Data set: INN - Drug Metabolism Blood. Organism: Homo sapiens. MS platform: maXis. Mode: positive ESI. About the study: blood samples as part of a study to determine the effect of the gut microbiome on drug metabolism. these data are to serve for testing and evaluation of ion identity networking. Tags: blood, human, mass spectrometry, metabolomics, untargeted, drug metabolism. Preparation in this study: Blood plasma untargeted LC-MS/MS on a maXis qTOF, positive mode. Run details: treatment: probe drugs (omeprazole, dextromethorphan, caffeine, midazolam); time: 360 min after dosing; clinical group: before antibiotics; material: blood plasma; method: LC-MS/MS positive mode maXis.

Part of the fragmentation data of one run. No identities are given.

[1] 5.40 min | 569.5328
117.0356 ... 3 | 123.0841 ... 2 | 132.0523 ... 2 | 192.0790 ... 3 | 195.0697 ... 2 |
236.0816 ... 2 | 254.8611 ... 3 | 282.2993 ... 3 | 293.0396 ... 3 | 308.8972 ... 3 |
333.7501 ... 2 | 413.0008 ... 2 | 430.2083 ... 2 | 451.1841 ... 3 | 488.5338 ... 2 |
527.3032 ... 3 | 528.3270 ... 3 | 551.3185 ... 3 | 551.5161 ... 5 | 552.5093 ... 3 |
567.5656 ... 3 | 569.5325 ... 100

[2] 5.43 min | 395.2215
158.9941 ... 24 | 161.0107 ... 16 | 173.0119 ... 37 | 175.0096 ... 18 | 189.0053 ... 31 |
191.0253 ... 25 | 209.0844 ... 29 | 237.0493 ... 15 | 311.1444 ... 17 | 313.1626 ... 49 |
315.1644 ... 33 | 331.1782 ... 100 | 332.1894 ... 33 | 333.1702 ... 54 | 349.1869 ... 86 |
350.1902 ... 34 | 351.1847 ... 38 | 354.1968 ... 21 | 367.2015 ... 99 | 368.1971 ... 33 |
372.2057 ... 40 | 373.2052 ... 16

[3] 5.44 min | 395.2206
95.0503 ... 13 | 172.9371 ... 12 | 175.0077 ... 18 | 189.0221 ... 14 | 199.0066 ... 13 |
209.0833 ... 17 | 213.0462 ... 16 | 260.0972 ... 12 | 313.1420 ... 13 | 313.1721 ... 58 |
315.1609 ... 14 | 316.1685 ... 12 | 331.1815 ... 73 | 333.1740 ... 36 | 349.1920 ... 100 |
367.2020 ... 92 | 368.2043 ... 26 | 369.1938 ... 14 | 372.1967 ... 21 | 373.2231 ... 16 |
374.1961 ... 19 | 379.3220 ... 12

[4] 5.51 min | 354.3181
77.0034 ... 18 | 97.1020 ... 15 | 101.0401 ... 13 | 113.0819 ... 8 | 127.0945 ... 16 |
129.0743 ... 11 | 131.0905 ... 8 | 139.1155 ... 11 | 145.1055 ... 8 | 149.1001 ... 8 |
153.1664 ... 8 | 230.1413 ... 8 | 242.0739 ... 8 | 294.2207 ... 8 | 295.2857 ... 14 |
313.2949 ... 32 | 314.2961 ... 9 | 331.3044 ... 100 | 331.6959 ... 11 | 332.3111 ... 39 |
349.3098 ... 9 | 354.3204 ... 71

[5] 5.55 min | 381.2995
138.9095 ... 7 | 145.0444 ... 10 | 175.0371 ... 9 | 184.0757 ... 14 | 195.0973 ... 5 |
208.9984 ... 4 | 211.1483 ... 6 | 239.9545 ... 6 | 259.2260 ... 4 | 264.9960 ... 4 |
265.2477 ... 8 | 277.9265 ... 6 | 335.1689 ... 5 | 338.3546 ... 15 | 364.2640 ... 11 |
371.3106 ... 6 | 376.7844 ... 6 | 378.2583 ... 4 | 379.2777 ... 6 | 381.3003 ... 100

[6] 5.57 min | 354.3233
75.0263 ... 7 | 77.0104 ... 6 | 97.1007 ... 4 | 104.0587 ... 4 | 107.0522 ... 5 |
115.0583 ... 6 | 127.0959 ... 8 | 149.1025 ... 5 | 211.1765 ... 4 | 295.2885 ... 7 |
313.2957 ... 40 | 314.3010 ... 4 | 331.3057 ... 100 | 332.3094 ... 15 | 333.3047 ... 6 |
333.8333 ... 5 | 349.3126 ... 6 | 354.3190 ... 18

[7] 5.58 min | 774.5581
103.0403 ... 8 | 104.1084 ... 7 | 121.1041 ... 8 | 143.0890 ... 8 | 153.1227 ... 8 |
184.0725 ... 100 | 223.1441 ... 9 | 381.2939 ... 13 | 385.2778 ... 31 | 386.2824 ... 16 |
390.2696 ... 14 | 391.2832 ... 10 | 429.7921 ... 9 | 508.2715 ... 11 | 527.3580 ... 8 |
575.4791 ... 7 | 629.5431 ... 8 | 633.4961 ... 7 | 635.5545 ... 10 | 726.5462 ... 8 |
772.5720 ... 7 | 774.5478 ... 36

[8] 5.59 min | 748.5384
83.0220 ... 9 | 126.0071 ... 8 | 184.0780 ... 53 | 190.1347 ... 14 | 266.2799 ... 10 |
269.2299 ... 9 | 364.2673 ... 18 | 381.3074 ... 15 | 385.2433 ... 17 | 385.2767 ... 100 |
386.2851 ... 32 | 438.2976 ... 15 | 508.2920 ... 19 | 543.3453 ... 10 | 599.5040 ... 12 |
607.5080 ... 17 | 608.5190 ... 11 | 609.5198 ... 15 | 692.5201 ... 9 | 709.3916 ... 12 |
710.3799 ... 11 | 748.5396 ... 47

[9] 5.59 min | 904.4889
120.9691 ... 22 | 184.0714 ... 39 | 283.9991 ... 22 | 284.8133 ... 25 | 293.9866 ... 25 |
303.9696 ... 24 | 305.9861 ... 100 | 369.3477 ... 24 | 390.9911 ... 21 | 491.3680 ... 21 |
498.1798 ... 37 | 526.3381 ... 36 | 575.1409 ... 30 | 601.5001 ... 27 | 602.2662 ... 24 |
609.3447 ... 21 | 653.0181 ... 23 | 666.9034 ... 27 | 736.1246 ... 22 | 738.5037 ... 25 |
760.4681 ... 28 | 902.4514 ... 67

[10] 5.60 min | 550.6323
99.0443 ... 8 | 128.9507 ... 5 | 162.9143 ... 7 | 175.0300 ... 6 | 185.0450 ... 7 |
189.0057 ... 9 | 199.1456 ... 5 | 213.0175 ... 8 | 232.1237 ... 7 | 292.2305 ... 7 |
351.1310 ... 5 | 373.2674 ... 7 | 394.0896 ... 5 | 472.4167 ... 7 | 481.1329 ... 9 |
503.8535 ... 4 | 511.1151 ... 10 | 534.5290 ... 5 | 547.3766 ... 4 | 548.4449 ... 5 |
549.0947 ... 5 | 550.6296 ... 100

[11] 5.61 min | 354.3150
77.0040 ... 22 | 97.1029 ... 8 | 113.0257 ... 8 | 113.0663 ... 8 | 117.0753 ... 7 |
129.0771 ... 10 | 131.0887 ... 9 | 148.0871 ... 8 | 163.1208 ... 8 | 209.1187 ... 7 |
228.0974 ... 7 | 231.1361 ... 7 | 296.2820 ... 9 | 313.3026 ... 18 | 331.0642 ... 8 |
331.2394 ... 7 | 331.3052 ... 100 | 332.3011 ... 46 | 335.2968 ... 7 | 337.2287 ... 7 |
349.3093 ... 7 | 354.3203 ... 30

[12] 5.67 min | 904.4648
184.0869 ... 11 | 190.9000 ... 11 | 244.9302 ... 12 | 270.9784 ... 13 | 281.9825 ... 19 |
284.8170 ... 11 | 305.9826 ... 100 | 306.9843 ... 19 | 342.7719 ... 12 | 369.0862 ... 12 |
517.1350 ... 11 | 530.7969 ... 12 | 542.2125 ... 10 | 543.1661 ... 12 | 602.2500 ... 20 |
651.2646 ... 11 | 686.5131 ... 11 | 735.4733 ... 12 | 805.2491 ... 11 | 821.8063 ... 11 |
827.3967 ... 12 | 902.4609 ... 13

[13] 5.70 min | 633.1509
150.0340 ... 5 | 159.1210 ... 5 | 217.0974 ... 6 | 223.0683 ... 10 | 226.0688 ... 6 |
244.9019 ... 6 | 298.1024 ... 5 | 302.8216 ... 4 | 312.2062 ... 6 | 332.1072 ... 8 |
354.8070 ... 4 | 355.0684 ... 6 | 359.0309 ... 5 | 359.0684 ... 9 | 372.1277 ... 6 |
373.0698 ... 9 | 373.0995 ... 15 | 405.3453 ... 5 | 495.4768 ... 4 | 598.1439 ... 7 |
606.3665 ... 5 | 633.1556 ... 100

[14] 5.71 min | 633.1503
159.0124 ... 4 | 207.0349 ... 4 | 223.0651 ... 10 | 225.0575 ... 6 | 281.0532 ... 5 |
282.0502 ... 6 | 285.0097 ... 3 | 287.0096 ... 3 | 299.1425 ... 5 | 336.1485 ... 3 |
339.8083 ... 3 | 357.0661 ... 12 | 371.1108 ... 5 | 372.0985 ... 3 | 373.0984 ... 14 |
448.1255 ... 4 | 465.0763 ... 3 | 465.3889 ... 5 | 530.6975 ... 3 | 630.2465 ... 6 |
631.4484 ... 3 | 633.1524 ... 100

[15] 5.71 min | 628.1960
110.1070 ... 13 | 207.0309 ... 15 | 223.0621 ... 29 | 227.0394 ... 15 | 265.9868 ... 10 |
281.0489 ... 22 | 297.0815 ... 14 | 299.0569 ... 29 | 326.8417 ... 10 | 331.1021 ... 17 |
355.0704 ... 100 | 357.0648 ... 15 | 359.0327 ... 36 | 360.0328 ... 20 | 371.1023 ... 82 |
372.1062 ... 32 | 373.1006 ... 19 | 427.0093 ... 11 | 429.0913 ... 25 | 430.0983 ... 18 |
445.1245 ... 24 | 626.4047 ... 13

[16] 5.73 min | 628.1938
211.0953 ... 27 | 223.0661 ... 59 | 267.0024 ... 25 | 271.1097 ... 17 | 281.0522 ... 30 |
282.0442 ... 18 | 331.0996 ... 78 | 332.1055 ... 52 | 342.0225 ... 18 | 343.1047 ... 42 |
355.0728 ... 100 | 357.0639 ... 31 | 359.0220 ... 23 | 359.0753 ... 27 | 371.1015 ... 36 |
372.1120 ... 33 | 373.1042 ... 59 | 429.1766 ... 25 | 445.1309 ... 31 | 452.9255 ... 19 |
475.2158 ... 20 | 609.2753 ... 18

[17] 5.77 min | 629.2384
87.0443 ... 15 | 119.0867 ... 10 | 274.0893 ... 7 | 299.1442 ... 25 | 302.1719 ... 9 |
320.0615 ... 10 | 331.0204 ... 12 | 331.1058 ... 100 | 343.0929 ... 23 | 344.1051 ... 11 |
371.0983 ... 12 | 431.3954 ... 8 | 441.3230 ... 8 | 457.7781 ... 8 | 459.4115 ... 8 |
584.2304 ... 7 | 585.0685 ... 8 | 597.2311 ... 10 | 626.2639 ... 7 | 626.9112 ... 8 |
627.3404 ... 10 | 629.2431 ... 63

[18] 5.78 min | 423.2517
148.9589 ... 14 | 156.9793 ... 13 | 158.9964 ... 24 | 160.9907 ... 15 | 170.9980 ... 21 |
173.0163 ... 46 | 177.0007 ... 17 | 191.0011 ... 16 | 195.0730 ... 13 | 199.0170 ... 18 |
341.1997 ... 43 | 359.2113 ... 92 | 360.2178 ... 25 | 361.2047 ... 53 | 377.2197 ... 100 |
378.2294 ... 24 | 379.2152 ... 50 | 380.2190 ... 14 | 395.2265 ... 53 | 397.2274 ... 25 |
400.2326 ... 36 | 402.2273 ... 27

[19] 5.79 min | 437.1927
209.0739 ... 6 | 228.8993 ... 7 | 283.0882 ... 6 | 330.1128 ... 9 | 364.9430 ... 5 |
376.2330 ... 7 | 401.2333 ... 5 | 416.2532 ... 6 | 417.2983 ... 4 | 418.2537 ... 3 |
418.3609 ... 7 | 431.0673 ... 5 | 434.1718 ... 4 | 435.2074 ... 4 | 435.2492 ... 12 |
435.3003 ... 5 | 435.3352 ... 7 | 437.1911 ... 100

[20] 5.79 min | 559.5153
142.9279 ... 6 | 176.0345 ... 6 | 195.0357 ... 10 | 213.0086 ... 8 | 215.0205 ... 8 |
221.0811 ... 8 | 249.1911 ... 7 | 281.0950 ... 9 | 296.9426 ... 6 | 299.1604 ... 7 |
361.1671 ... 7 | 419.7608 ... 9 | 450.3218 ... 6 | 455.3089 ... 7 | 498.2095 ... 6 |
521.3031 ... 6 | 538.1952 ... 8 | 543.2949 ... 8 | 556.4167 ... 7 | 557.2692 ... 10 |
557.4452 ... 6 | 559.5163 ... 100

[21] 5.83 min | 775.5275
109.1008 ... 4 | 164.0090 ... 7 | 184.0738 ... 100 | 186.8895 ... 4 | 279.2698 ... 6 |
305.2894 ... 5 | 385.2713 ... 18 | 386.2726 ... 6 | 447.2236 ... 6 | 453.3820 ... 6 |
537.6561 ... 5 | 599.1309 ... 5 | 605.2190 ... 5 | 627.1205 ... 5 | 633.1197 ... 6 |
633.5248 ... 6 | 635.5391 ... 21 | 729.4890 ... 5 | 730.4695 ... 9 | 772.5280 ... 10 |
772.6241 ... 5 | 773.5206 ... 5

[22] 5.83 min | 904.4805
184.0764 ... 12 | 263.2402 ... 8 | 303.9884 ... 14 | 305.9831 ... 82 | 306.9892 ... 11 |
307.9797 ... 24 | 312.0687 ... 7 | 425.7263 ... 8 | 442.9766 ... 8 | 459.2523 ... 7 |
474.2473 ... 9 | 563.2609 ... 11 | 604.6227 ... 8 | 607.1446 ... 8 | 620.3715 ... 9 |
641.5203 ... 10 | 674.3762 ... 9 | 738.5489 ... 8 | 747.2990 ... 10 | 848.5872 ... 9 |
883.5335 ... 10 | 904.4711 ... 100

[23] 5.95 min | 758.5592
184.0738 ... 100 | 185.0759 ... 6 | 223.9868 ... 6 | 262.0888 ... 8 | 297.3134 ... 7 |
362.2781 ... 5 | 369.3488 ... 7 | 370.1599 ... 7 | 370.3599 ... 5 | 385.2831 ... 8 |
395.2053 ... 7 | 401.1394 ... 6 | 417.2619 ... 5 | 443.6838 ... 7 | 507.2917 ... 6 |
613.5109 ... 11 | 619.5388 ... 11 | 623.4896 ... 7 | 695.4572 ... 7 | 755.5424 ... 16 |
756.4888 ... 9 | 756.5530 ... 26

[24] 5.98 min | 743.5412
133.1013 ... 11 | 162.9079 ... 8 | 176.9922 ... 8 | 184.0753 ... 35 | 306.2787 ... 10 |
385.2736 ... 9 | 445.2189 ... 9 | 447.1037 ... 9 | 459.6773 ... 10 | 467.8638 ... 10 |
478.3365 ... 9 | 549.7923 ... 11 | 599.4879 ... 19 | 601.5195 ... 100 | 602.5043 ... 12 |
603.5422 ... 86 | 604.5363 ... 59 | 615.8847 ... 8 | 638.0090 ... 8 | 661.9620 ... 9 |
703.4525 ... 17 | 740.5323 ... 12

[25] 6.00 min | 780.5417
184.0741 ... 100 | 185.0784 ... 6

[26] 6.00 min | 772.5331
139.1118 ... 11 | 164.0047 ... 33 | 184.0733 ... 100 | 185.0749 ... 20 | 216.9963 ... 12 |
259.1336 ... 14 | 298.7865 ... 10 | 385.2744 ... 11 | 386.2778 ... 19 | 410.1960 ... 11 |
463.2278 ... 14 | 473.9162 ... 11 | 510.2429 ... 11 | 591.3638 ... 16 | 627.5377 ... 16 |
635.5400 ... 16 | 729.4731 ... 17 | 730.4808 ... 22 | 731.4918 ... 32 | 768.5000 ... 16 |
769.4753 ... 25 | 770.5842 ... 14

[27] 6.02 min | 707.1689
184.0752 ... 54 | 207.0376 ... 5 | 223.0651 ... 3 | 283.0444 ... 4 | 297.0838 ... 5 |
355.0667 ... 5 | 356.0689 ... 7 | 357.0746 ... 7 | 372.1140 ... 3 | 373.0986 ... 7 |
379.9727 ... 4 | 417.2577 ... 3 | 430.0856 ... 4 | 431.0888 ... 9 | 621.0441 ... 3 |
663.4348 ... 4 | 663.4792 ... 4 | 664.4448 ... 4 | 703.5955 ... 5 | 704.4427 ... 6 |
704.5751 ... 7 | 707.1688 ... 100

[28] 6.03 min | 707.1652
125.0993 ... 3 | 184.0734 ... 58 | 185.0747 ... 8 | 287.0016 ... 3 | 301.0681 ... 3 |
341.0166 ... 3 | 356.0765 ... 6 | 357.0690 ... 9 | 371.1056 ... 4 | 372.0951 ... 7 |
373.1030 ... 5 | 383.1363 ... 3 | 431.0946 ... 6 | 446.1338 ... 3 | 448.1216 ... 3 |
532.4485 ... 3 | 607.3912 ... 3 | 663.4477 ... 4 | 703.5662 ... 7 | 704.5712 ... 7 |
705.5884 ... 9 | 707.1683 ... 100

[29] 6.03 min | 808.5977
184.0747 ... 100 | 621.4816 ... 4 | 622.4921 ... 4 | 804.5534 ... 10 | 805.5494 ... 8 |
806.5635 ... 15 | 808.5866 ... 25

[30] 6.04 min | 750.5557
133.0988 ... 7 | 163.1106 ... 7 | 184.0717 ... 9 | 203.1811 ... 11 | 269.2280 ... 13 |
361.2734 ... 100 | 362.2795 ... 31 | 364.2567 ... 7 | 385.2772 ... 8 | 387.2904 ... 17 |
388.2900 ... 10 | 389.3111 ... 9 | 390.2820 ... 35 | 391.2811 ... 12 | 392.2954 ... 23 |
484.2964 ... 10 | 609.5227 ... 22 | 610.5331 ... 16 | 709.3696 ... 6 | 747.5155 ... 7 |
748.5272 ... 9 | 750.5460 ... 51
